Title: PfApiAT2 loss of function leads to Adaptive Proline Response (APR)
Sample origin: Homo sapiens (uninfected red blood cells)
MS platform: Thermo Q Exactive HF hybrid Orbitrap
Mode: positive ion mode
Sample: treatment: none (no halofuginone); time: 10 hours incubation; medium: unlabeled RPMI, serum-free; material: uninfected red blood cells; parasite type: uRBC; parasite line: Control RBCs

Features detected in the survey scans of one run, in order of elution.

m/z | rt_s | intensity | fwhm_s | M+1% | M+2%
367.237 | 289 | 3.2e5 | 3 | 26 | -
118.065 | 289 | 8.2e5 | 2 | - | -
298.310 | 290 | 1.2e6 | 9 | - | -
144.174 | 290 | 2.3e5 | 9 | - | -
300.325 | 290 | 2.3e5 | 8 | - | -
137.045 | 290 | 4.2e5 | 1 | - | -
144.138 | 290 | 2.6e5 | 9 | - | -
80.948 | 290 | 3.1e5 | 6 | - | -
168.065 | 290 | 2.5e6 | 6 | 10 | -
150.055 | 290 | 2.3e6 | 6 | - | -
299.313 | 290 | 2.8e5 | 7 | - | -
109.084 | 291 | 5.5e5 | 4 | - | -
118.065 | 291 | 7.9e5 | 6 | - | -
83.060 | 292 | 4.7e5 | 12 | - | -
158.096 | 292 | 7.5e5 | 3 | 14 | -
122.097 | 292 | 7.4e5 | 5 | 9 | -
146.154 | 292 | 5.5e5 | 8 | - | -
175.071 | 293 | 7.2e5 | 6 | 6 | -
770.567 | 293 | 4.3e5 | 3 | 45 | -
625.518 | 293 | 4.2e5 | 3 | 50 | -
189.087 | 293 | 2.3e5 | 5 | - | -
599.503 | 293 | 1.5e6 | 2 | 38 | -
601.519 | 293 | 1.5e6 | 2 | 41 | -
605.550 | 293 | 1.4e6 | 2 | 42 | 10
720.552 | 293 | 1.3e6 | 2 | 37 | -
744.552 | 293 | 6.0e5 | 2 | 47 | -
551.503 | 293 | 5.8e5 | 2 | 44 | 11
421.271 | 293 | 3.0e5 | 2 | 22 | -
549.488 | 293 | 2.9e5 | 2 | 46 | -
729.540 | 293 | 2.7e5 | 3 | 56 | -
768.551 | 293 | 2.4e5 | 3 | 48 | -
629.548 | 293 | 2.4e5 | 2 | 53 | -
469.271 | 293 | 2.2e5 | 3 | 40 | -
227.033 | 293 | 1.1e6 | 2 | - | -
742.537 | 293 | 1.1e6 | 3 | 57 | -
701.510 | 293 | 6.2e5 | 2 | 44 | -
187.060 | 293 | 5.9e5 | 11 | 9 | -
725.509 | 293 | 4.8e5 | 3 | 43 | -
441.239 | 293 | 4.1e5 | 3 | 23 | -
703.525 | 293 | 3.3e5 | 2 | 50 | -
738.505 | 293 | 2.8e5 | 2 | 49 | -
723.493 | 293 | 2.2e5 | 3 | 54 | -
718.536 | 294 | 2.1e6 | 2 | 43 | -
147.076 | 294 | 1.5e6 | 2 | 5 | -
714.505 | 294 | 1.2e6 | 3 | 42 | -
97.028 | 294 | 1.1e6 | 10 | - | -
740.521 | 294 | 4.6e5 | 3 | 39 | -
697.478 | 294 | 4.3e5 | 3 | 43 | -
338.341 | 294 | 3.1e5 | 2 | - | -
276.074 | 294 | 3.0e5 | 6 | - | -
673.478 | 294 | 2.3e5 | 3 | 43 | -
282.278 | 294 | 2.2e5 | 2 | - | -
335.313 | 294 | 1.3e6 | 1 | - | -
692.520 | 294 | 1.0e6 | 3 | 41 | 16
716.520 | 294 | 7.1e5 | 3 | 44 | -
99.044 | 294 | 4.4e5 | 14 | - | -
204.086 | 294 | 3.0e5 | 3 | - | -
109.029 | 294 | 2.7e5 | 6 | - | -
240.071 | 294 | 2.4e5 | 2 | - | -
690.505 | 294 | 1.6e6 | 3 | 41 | -
223.081 | 294 | 1.2e6 | 3 | 9 | -
163.060 | 294 | 8.0e5 | 2 | - | -
165.087 | 294 | 5.0e5 | 2 | - | -
122.081 | 294 | 4.1e5 | 3 | - | -
258.118 | 294 | 3.1e5 | 2 | - | -
162.076 | 294 | 2.4e5 | 3 | - | -
203.052 | 294 | 1.5e6 | 2 | 7 | -
746.568 | 294 | 1.5e6 | 3 | 51 | -
104.107 | 294 | 1.2e6 | 2 | - | -
748.582 | 294 | 1.2e6 | 2 | 40 | 11
239.148 | 294 | 9.0e5 | 11 | - | -
98.512 | 294 | 7.4e5 | 2 | - | -
286.149 | 294 | 6.2e5 | 1 | 8 | -
774.598 | 294 | 5.9e5 | 2 | 42 | -
110.020 | 294 | 3.6e5 | 3 | - | -
139.123 | 294 | 3.6e5 | 18 | - | -
772.582 | 294 | 3.2e5 | 2 | 34 | -
164.091 | 294 | 2.4e5 | 24 | - | -
669.179 | 295 | 1.3e6 | 2 | 43 | 37
100.112 | 295 | 5.0e5 | 18 | - | -
79.021 | 295 | 4.5e5 | 3 | - | -
167.154 | 295 | 4.1e5 | 26 | 17 | -
223.988 | 295 | 3.0e5 | 31 | - | -
138.043 | 295 | 2.6e5 | 2 | - | -
296.045 | 295 | 2.3e5 | 2 | - | -
182.103 | 295 | 5.5e5 | 2 | - | -
652.151 | 295 | 4.9e5 | 3 | 36 | 33
75.100 | 295 | 1.2e6 | 7 | - | -
143.154 | 295 | 5.5e5 | 10 | 10 | -
171.185 | 295 | 5.1e5 | 13 | 16 | -
113.964 | 295 | 2.4e5 | 4 | - | -
284.206 | 296 | 2.4e5 | 3 | - | -
77.466 | 296 | 3.4e5 | 2 | - | -
725.241 | 296 | 6.5e5 | 6 | 44 | 36
695.214 | 296 | 5.4e5 | 6 | - | -
172.956 | 296 | 5.2e5 | 12 | - | -
131.930 | 296 | 3.3e5 | 6 | - | -
214.085 | 296 | 5.7e5 | 48 | - | -
629.543 | 296 | 2.2e5 | 5 | - | -
627.533 | 297 | 1.9e6 | 4 | 46 | -
